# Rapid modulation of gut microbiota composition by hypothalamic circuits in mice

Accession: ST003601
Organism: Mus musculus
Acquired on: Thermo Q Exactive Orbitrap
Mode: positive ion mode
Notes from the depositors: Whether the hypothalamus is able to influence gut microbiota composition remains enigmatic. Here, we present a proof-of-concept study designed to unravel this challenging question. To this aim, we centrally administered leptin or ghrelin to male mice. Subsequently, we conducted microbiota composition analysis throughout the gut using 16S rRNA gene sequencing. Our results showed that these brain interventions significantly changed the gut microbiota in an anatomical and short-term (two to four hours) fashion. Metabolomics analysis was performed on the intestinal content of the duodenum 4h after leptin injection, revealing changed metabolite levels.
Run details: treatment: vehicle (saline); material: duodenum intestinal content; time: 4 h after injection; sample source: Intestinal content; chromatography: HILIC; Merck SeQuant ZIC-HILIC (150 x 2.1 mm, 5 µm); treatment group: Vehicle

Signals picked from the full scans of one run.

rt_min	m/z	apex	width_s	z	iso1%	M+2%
13.63	127.039	5.1e4	190	-	-	-
13.63	131.120	3.9e4	65	-	-	-
13.69	123.055	9.5e5	16	-	-	-
13.69	269.161	9.3e5	13	-	-	-
13.69	61.040	3.6e5	77	-	-	-
13.69	387.271	3.4e5	13	-	-	-
13.69	297.117	2.9e5	10	-	-	-
13.69	608.089	2.4e5	13	-	-	-
13.69	138.058	1.7e5	19	-	-	-
13.69	372.224	7.8e4	19	-	-	-
13.69	116.066	4.7e4	55	-	-	-
13.69	782.567	3.6e4	23	-	-	-
13.69	146.075	3.5e4	13	-	-	-
13.74	542.069	3.8e5	16	-	-	-
13.74	500.246	2.2e5	13	-	-	-
13.74	81.042	1.3e5	42	-	-	-
13.74	182.092	1.2e5	16	-	-	-
13.74	459.219	8.5e4	19	-	-	-
13.74	411.235	8.4e4	36	-	-	-
13.74	133.075	8.1e4	23	-	-	-
13.74	324.059	6.6e4	19	-	-	-
13.74	197.129	5.3e4	103	-	-	-
13.74	265.112	5.2e4	39	-	-	-
13.80	233.107	6.3e4	29	-	-	-
13.80	83.049	6.2e4	87	-	-	-
13.80	283.102	5.8e4	19	-	-	-
13.80	147.092	4.7e4	48	-	-	-
13.80	68.050	4.4e4	48	-	-	-
13.80	145.097	4.3e4	55	-	-	-
13.80	95.063	3.5e4	13	-	-	-
13.85	684.256	5.9e5	13	-	-	-
13.85	329.193	2.0e5	13	-	-	-
13.85	689.211	1.9e5	13	-	-	-
13.85	437.251	1.1e5	19	-	-	-
13.85	419.240	9.4e4	26	-	-	-
13.85	456.318	8.5e4	19	-	-	-
13.85	430.302	4.5e4	13	-	-	-
13.85	205.097	3.6e4	19	-	-	-
13.85	198.097	2.9e4	29	-	-	-
13.90	416.286	4.6e4	19	-	-	-
13.96	126.055	1.0e6	39	-	-	-
13.96	234.108	6.1e5	13	-	-	-
13.96	193.082	5.2e5	13	-	-	-
13.96	256.090	2.3e5	10	-	-	-
13.96	560.319	7.6e4	19	-	-	-
13.96	345.249	6.4e4	19	-	-	-
13.96	146.060	5.4e4	52	-	-	-
13.96	213.123	5.1e4	52	-	-	-
13.96	702.392	4.3e4	23	-	-	-
13.96	366.213	3.6e4	19	-	-	-
13.96	242.149	3.3e4	26	-	-	-
13.96	611.543	3.1e4	26	-	-	-
13.96	151.035	3.1e4	26	-	-	-
14.01	123.055	9.2e5	16	-	-	-
14.01	136.048	4.3e5	58	-	-	-
14.01	114.070	3.9e5	303	-	-	-
14.01	107.967	3.0e5	39	-	-	-
14.01	245.186	2.6e5	13	-	-	-
14.01	303.145	1.6e5	13	-	-	-
14.01	142.948	1.5e5	39	-	-	-
14.01	387.271	1.5e5	19	-	-	-
14.01	351.700	1.4e5	26	2	45	-
14.01	142.026	1.3e5	84	-	-	-
14.01	114.098	1.3e5	151	-	-	-
14.01	204.087	1.1e5	257	-	-	-
14.01	140.071	9.7e4	257	-	-	-
14.01	209.946	7.8e4	39	-	-	-
14.01	158.964	7.1e4	48	-	-	-
14.01	223.988	5.8e4	55	-	-	-
14.01	80.948	5.3e4	48	-	-	-
14.01	81.064	5.2e4	213	-	-	-
14.01	172.152	3.7e4	29	-	-	-
14.01	150.128	3.2e4	29	-	-	-
14.07	470.308	8.5e4	13	-	-	-
14.07	255.134	5.0e4	26	-	-	-
14.07	441.340	3.9e4	58	-	-	-
14.07	199.180	3.6e4	42	-	-	-
14.07	162.091	2.8e4	29	-	-	-
14.12	460.313	2.9e5	16	-	-	-
14.12	334.663	7.4e4	13	-	-	-
14.12	217.155	5.9e4	45	-	-	-
14.12	152.022	5.9e4	81	-	-	-
14.12	152.059	3.9e4	39	-	-	-
14.12	210.112	3.1e4	16	-	-	-
14.17	456.293	7.9e4	29	-	-	-
14.23	123.055	7.9e5	13	-	-	-
14.23	441.246	4.8e5	13	-	-	-
14.23	231.170	1.3e5	19	-	-	-
14.23	584.088	5.8e4	13	-	-	-
14.23	486.303	5.0e4	16	-	-	-
14.23	139.988	4.4e4	48	-	-	-
14.28	468.256	2.1e5	16	-	-	-
14.28	132.107	6.0e4	29	-	-	-
14.28	214.119	4.5e4	36	-	-	-
14.28	170.117	3.1e4	48	-	-	-
14.34	684.256	6.0e5	23	1	28	-
14.34	359.265	2.5e5	32	-	-	-
14.34	689.211	2.4e5	23	-	-	-
14.34	83.041	1.7e5	23	-	-	-
14.34	184.108	1.5e5	16	-	-	-
14.34	114.100	9.9e4	26	-	-	-
14.34	203.129	5.6e4	16	-	-	-
14.34	271.074	4.9e4	55	-	-	-
14.34	85.076	3.1e4	48	-	-	-
14.39	126.055	1.3e6	19	-	-	-
14.39	340.198	8.6e5	13	-	-	-
14.39	227.125	5.2e5	61	1	9	-
14.39	114.062	4.2e5	74	-	-	-
14.39	269.161	4.0e5	13	-	-	-
14.39	373.256	2.5e5	13	-	-	-
14.39	342.156	1.7e5	16	-	-	-
14.39	567.361	1.4e5	16	-	-	-
14.39	173.078	1.3e5	84	-	-	-
14.39	370.208	1.1e5	19	-	-	-
14.39	148.993	1.1e5	39	-	-	-
14.39	190.144	1.0e5	139	-	-	-
14.39	428.212	8.7e4	16	-	-	-
14.39	123.941	6.9e4	39	-	-	-
14.39	95.057	5.1e4	45	-	-	-
14.39	109.072	4.7e4	55	-	-	-
14.39	168.113	4.6e4	90	-	-	-
14.39	103.955	4.0e4	55	-	-	-
14.44	123.055	9.3e5	13	-	-	-
14.44	287.117	3.0e5	13	-	-	-
14.44	177.102	2.8e5	129	-	-	-
14.44	90.977	1.4e5	55	-	-	-
14.44	154.097	8.6e4	48	-	-	-
14.44	114.073	8.2e4	84	-	-	-
14.44	137.107	5.8e4	113	-	-	-
14.44	199.975	5.3e4	19	-	-	-
14.44	183.988	5.2e4	64	-	-	-
14.44	133.099	5.1e4	26	-	-	-
14.44	256.175	4.8e4	106	-	-	-
14.44	87.055	4.7e4	52	-	-	-
14.44	92.110	4.2e4	19	-	-	-
14.44	100.050	3.8e4	84	-	-	-
14.44	200.103	3.3e4	55	-	-	-
14.44	300.289	3.0e4	35	-	-	-
14.44	122.063	3.0e4	45	-	-	-
14.50	144.081	8.0e4	119	-	-	-
14.55	283.998	7.6e4	29	-	-	-
14.55	95.056	4.3e4	74	-	-	-
14.55	139.123	4.2e4	32	-	-	-
14.55	147.984	3.7e4	19	-	-	-
14.55	158.154	3.7e4	58	-	-	-
14.60	184.141	4.9e5	10	-	-	-
14.60	67.042	4.7e5	16	-	-	-
14.60	494.272	3.3e5	13	-	-	-
14.60	247.640	2.7e5	13	-	-	-
14.60	367.163	2.5e5	13	-	-	-
14.60	184.058	2.5e5	16	-	-	-
14.60	83.080	2.3e5	29	-	-	-
14.60	441.175	7.2e4	13	-	-	-
14.60	231.546	7.2e4	22	-	-	-
14.60	152.107	5.5e4	254	-	-	-
14.60	163.087	5.4e4	116	-	-	-
14.60	206.102	5.1e4	109	-	-	-
14.60	150.091	4.3e4	177	-	-	-
14.60	174.128	4.1e4	106	-	-	-
14.66	389.121	1.2e6	22	1	9	-
14.66	297.132	8.3e5	19	1	12	-
14.66	222.029	7.3e5	19	1	6	-
14.66	185.071	7.1e5	19	-	-	-
14.66	125.000	6.3e5	19	-	-	-
14.66	79.029	6.0e5	68	-	-	-
14.66	115.063	6.0e5	274	-	-	-
14.66	572.187	3.2e5	16	-	-	-
14.66	469.664	2.5e5	13	-	-	-
14.66	86.071	2.5e5	158	-	-	-
14.66	166.026	2.4e5	13	-	-	-
14.66	561.196	2.2e5	13	2	41	-
14.66	485.632	1.4e5	13	-	-	-
14.66	641.739	1.3e5	13	-	-	-
14.66	91.783	1.3e5	13	-	-	-
14.66	117.066	1.1e5	22	-	-	-
14.66	286.597	1.1e5	13	-	-	-
14.66	758.569	1.1e5	61	-	-	-
14.66	405.094	8.9e4	16	-	-	-
14.66	770.846	8.6e4	16	-	-	-
14.66	198.088	7.6e4	26	-	-	-
14.66	140.011	7.5e4	16	-	-	-
14.66	352.296	7.2e4	84	-	-	-
14.66	186.087	6.1e4	71	-	-	-
14.66	502.498	4.3e4	48	-	-	-
14.66	782.568	4.3e4	26	-	-	-
14.66	193.132	4.2e4	19	-	-	-
14.66	211.108	4.0e4	257	-	-	-
14.66	214.253	3.8e4	38	-	-	-
14.71	62.060	4.8e5	16	-	-	-
14.71	184.138	3.2e5	16	-	-	-
14.71	278.160	2.8e5	13	-	-	-
14.71	394.099	1.7e5	16	-	-	-
14.71	112.051	1.7e5	315	-	-	-
14.71	302.566	1.5e5	19	-	-	-
14.71	114.034	1.4e5	93	-	-	-
14.71	297.588	1.3e5	19	-	-	-
14.71	359.240	1.1e5	38	-	-	-
14.71	82.053	9.0e4	174	-	-	-
14.71	427.105	7.4e4	19	-	-	-
14.71	786.599	7.2e4	74	-	-	-
14.71	274.042	6.9e4	29	-	-	-
14.71	166.081	6.4e4	109	-	-	-
14.71	222.149	6.0e4	71	-	-	-
14.71	189.102	5.7e4	145	-	-	-
14.71	300.201	5.6e4	142	-	-	-
14.71	167.093	3.9e4	35	-	-	-
14.71	174.113	3.4e4	39	-	-	-
14.71	239.149	3.3e4	32	-	-	-
14.71	179.081	3.2e4	42	-	-	-
14.76	140.082	1.7e5	356	-	-	-
14.76	106.046	1.1e5	22	-	-	-
14.76	133.134	7.4e4	13	-	-	-
14.76	325.024	7.2e4	26	-	-	-
14.76	212.103	6.7e4	119	-	-	-
14.76	166.123	4.2e4	110	-	-	-
14.76	150.128	4.2e4	16	-	-	-
14.81	154.134	7.1e5	13	-	-	-
14.81	114.062	4.0e5	71	-	-	-
14.81	269.161	3.7e5	16	-	-	-
14.81	381.189	3.1e5	13	-	-	-
14.81	385.255	1.6e5	48	-	-	-
14.81	110.020	1.0e5	148	-	-	-
14.81	428.286	8.7e4	16	-	-	-
14.81	130.109	7.1e4	203	-	-	-
14.81	77.043	4.1e4	55	-	-	-
14.81	353.268	3.3e4	51	-	-	-
14.87	132.077	8.1e5	13	-	-	-
14.87	322.187	7.1e5	13	-	-	-
14.87	79.029	5.5e5	269	-	-	-
14.87	67.042	4.7e5	244	-	-	-
14.87	228.128	6.8e4	22	-	-	-
14.87	679.353	5.3e4	13	-	-	-
14.87	423.235	5.1e4	32	-	-	-
14.87	81.065	4.4e4	23	-	-	-
14.87	267.172	3.9e4	151	-	-	-
14.92	146.060	4.6e4	212	-	-	-
14.98	62.060	5.7e5	29	-	-	-
14.98	86.096	4.3e5	173	-	-	-
14.98	397.747	2.7e5	13	2	29	-
14.98	132.066	2.4e5	106	-	-	-
14.98	76.076	2.3e5	743	-	-	-
14.98	70.065	2.2e5	202	-	-	-
14.98	225.123	2.1e5	13	-	-	-
14.98	395.229	1.9e5	13	-	-	-
14.98	374.239	1.2e5	13	-	-	-
14.98	487.088	8.5e4	16	-	-	-
14.98	132.107	8.1e4	35	-	-	-
14.98	187.071	5.3e4	58	-	-	-
14.98	257.161	4.4e4	39	-	-	-
14.98	149.074	4.2e4	52	-	-	-
14.98	121.069	3.8e4	23	-	-	-
15.03	126.055	1.1e6	64	-	-	-
15.03	304.022	3.3e5	26	-	-	-
15.03	171.076	1.8e5	90	-	-	-
15.03	376.296	9.4e4	254	-	-	-
15.03	465.107	5.1e4	26	-	-	-
15.03	181.072	4.6e4	177	-	-	-
15.03	231.170	4.4e4	35	-	-	-
15.03	217.155	4.3e4	42	-	-	-
15.03	133.080	4.2e4	42	-	-	-
15.03	164.107	4.0e4	71	-	-	-
15.03	170.117	3.4e4	26	-	-	-
15.03	197.092	3.4e4	23	-	-	-
15.03	209.128	3.0e4	26	-	-	-
15.08	262.051	9.5e5	13	-	-	-
15.08	157.061	3.1e5	42	-	-	-
15.08	133.028	2.6e5	13	-	-	-
15.08	169.061	2.4e5	48	-	-	-
15.08	248.022	2.3e5	13	-	-	-
15.08	252.977	2.1e5	13	-	-	-
15.08	137.983	1.5e5	19	-	-	-
15.08	271.074	6.0e4	39	-	-	-
15.08	227.655	5.9e4	26	-	-	-
15.08	423.971	4.7e4	13	-	-	-
15.14	186.136	2.7e5	13	-	-	-
15.14	197.103	2.5e5	16	-	-	-
15.14	160.097	2.0e5	189	-	-	-
15.14	371.265	9.8e4	13	-	-	-
15.14	322.212	9.3e4	16	-	-	-
15.14	234.947	6.6e4	23	-	-	-
15.14	105.070	5.4e4	299	-	-	-
15.14	176.103	5.3e4	32	-	-	-
15.14	639.575	3.8e4	16	-	-	-
15.14	145.069	3.8e4	71	-	-	-
15.19	114.062	3.8e5	45	-	-	-
15.19	142.939	2.4e5	32	-	-	-
15.19	294.181	1.8e5	13	-	-	-
15.19	114.035	8.7e4	23	-	-	-
15.19	146.092	6.8e4	254	-	-	-
15.19	262.888	4.2e4	19	-	-	-
15.24	144.982	1.3e6	219	-	-	-
15.24	227.114	2.3e5	16	-	-	-
15.24	331.234	2.0e5	26	-	-	-
15.24	114.072	1.6e5	164	-	-	-
15.24	183.965	1.4e5	32	-	-	-
15.24	326.004	1.1e5	39	-	-	-
15.24	357.249	8.9e4	35	-	-	-
15.24	164.921	7.3e4	45	-	-	-
15.24	158.912	6.9e4	26	-	-	-
15.24	92.037	5.2e4	161	-	-	-
15.24	212.139	4.3e4	19	-	-	-
15.24	300.289	4.2e4	48	-	-	-
15.24	207.059	3.4e4	32	-	-	-
15.24	441.340	3.3e4	32	-	-	-
15.24	113.107	3.2e4	13	-	-	-
15.24	182.118	2.8e4	29	-	-	-
15.30	288.203	8.9e5	32	1	12	-
15.30	61.040	3.8e5	285	-	-	-
15.30	220.108	5.4e4	19	-	-	-
15.30	214.119	5.2e4	173	-	-	-
15.30	389.121	4.5e4	16	-	-	-
15.30	227.916	3.6e4	22	-	-	-
15.30	134.045	3.6e4	48	-	-	-
15.30	129.055	3.6e4	42	-	-	-
15.35	150.058	1.5e6	22	-	-	-
15.35	240.171	9.1e5	16	1	11	-
15.35	319.140	4.6e5	13	-	-	-
15.35	326.182	1.4e5	13	-	-	-
15.35	188.139	9.5e4	19	-	-	-
15.35	139.095	4.2e4	125	-	-	-
15.35	140.118	3.2e4	22	-	-	-
15.35	140.107	2.8e4	68	-	-	-
15.41	189.135	5.3e5	13	-	-	-
15.41	184.108	1.4e5	16	-	-	-
15.41	359.240	7.6e4	19	-	-	-
15.41	200.103	7.3e4	55	-	-	-
15.41	291.033	6.2e4	48	-	-	-
15.41	172.133	3.6e4	48	-	-	-
15.46	471.292	4.3e4	13	-	-	-
15.46	95.057	4.0e4	64	-	-	-
15.46	308.091	3.8e4	58	-	-	-
15.46	95.024	3.4e4	35	-	-	-
15.46	409.314	3.0e4	26	-	-	-
15.57	260.197	6.5e5	19	1	14	-
15.57	317.218	1.5e5	16	-	-	-
15.57	361.244	1.1e5	16	-	-	-
15.57	356.193	6.7e4	19	-	-	-
15.57	413.214	4.5e4	13	-	-	-
15.57	73.084	4.1e4	93	-	-	-
15.62	144.982	1.3e6	13	-	-	-
15.62	190.097	5.2e5	16	1	11	-
15.62	112.051	1.5e5	29	-	-	-
15.62	132.107	4.3e4	16	-	-	-
15.62	115.073	4.2e4	164	-	-	-
15.62	182.129	3.6e4	19	-	-	-
15.62	195.088	3.4e4	260	-	-	-
15.62	506.492	3.1e4	48	-	-	-
15.62	376.341	2.8e4	23	-	-	-
15.67	151.035	1.3e6	48	1	5	12
15.67	123.055	9.4e5	103	-	-	-
15.67	167.081	6.4e4	93	-	-	-
15.67	213.983	4.5e4	42	-	-	-
15.67	444.281	4.0e4	22	-	-	-
15.67	143.118	4.0e4	171	-	-	-
15.67	196.097	4.0e4	48	-	-	-
15.67	130.097	3.3e4	26	-	-	-
15.67	230.211	2.8e4	32	-	-	-
15.67	168.113	2.8e4	19	-	-	-
15.73	165.051	3.7e5	48	1	12	16
15.73	114.062	2.9e5	80	-	-	-
15.73	192.062	1.8e5	42	-	-	-
15.73	152.036	1.5e5	48	-	-	-
15.73	209.946	9.3e4	58	-	-	-
15.73	188.139	9.0e4	16	-	-	-
15.73	123.941	7.2e4	67	-	-	-
15.73	168.025	7.0e4	42	-	-	-
15.73	110.008	6.6e4	58	-	-	-
15.73	123.040	5.6e4	32	-	-	-
15.73	170.041	5.5e4	35	-	-	-
15.73	383.204	4.1e4	19	-	-	-
15.73	172.956	3.9e4	29	-	-	-
15.73	242.113	3.6e4	19	-	-	-
15.73	170.118	3.5e4	55	-	-	-
15.73	135.003	3.4e4	23	-	-	-
15.73	174.128	3.4e4	32	-	-	-
15.78	255.145	3.4e5	16	-	-	-
15.78	148.993	1.2e5	45	-	-	-
15.78	158.964	6.6e4	48	-	-	-
15.78	142.948	6.1e4	51	-	-	-
15.78	374.239	5.5e4	26	-	-	-
15.78	241.002	4.0e4	39	-	-	-
15.78	109.072	3.4e4	42	-	-	-
15.84	388.255	1.3e5	16	-	-	-
15.84	203.139	1.3e5	90	-	-	-
15.84	371.240	5.8e4	19	-	-	-
15.84	121.084	3.9e4	61	-	-	-
15.84	210.112	3.6e4	45	-	-	-
15.84	152.059	3.5e4	26	-	-	-
15.84	201.991	3.2e4	42	-	-	-
15.84	175.954	2.9e4	26	-	-	-
15.89	347.229	2.3e5	13	-	-	-
15.94	170.092	1.5e6	19	1	8	-
15.94	271.152	2.8e5	13	-	-	-
15.94	541.298	9.4e4	13	-	-	-
15.94	491.741	7.4e4	16	2	65	-
15.94	94.045	6.7e4	61	-	-	-
15.94	192.074	6.0e4	13	-	-	-
15.94	435.235	4.4e4	13	-	-	-
15.94	95.056	3.5e4	116	-	-	-
16.00	260.197	5.1e5	13	-	-	-
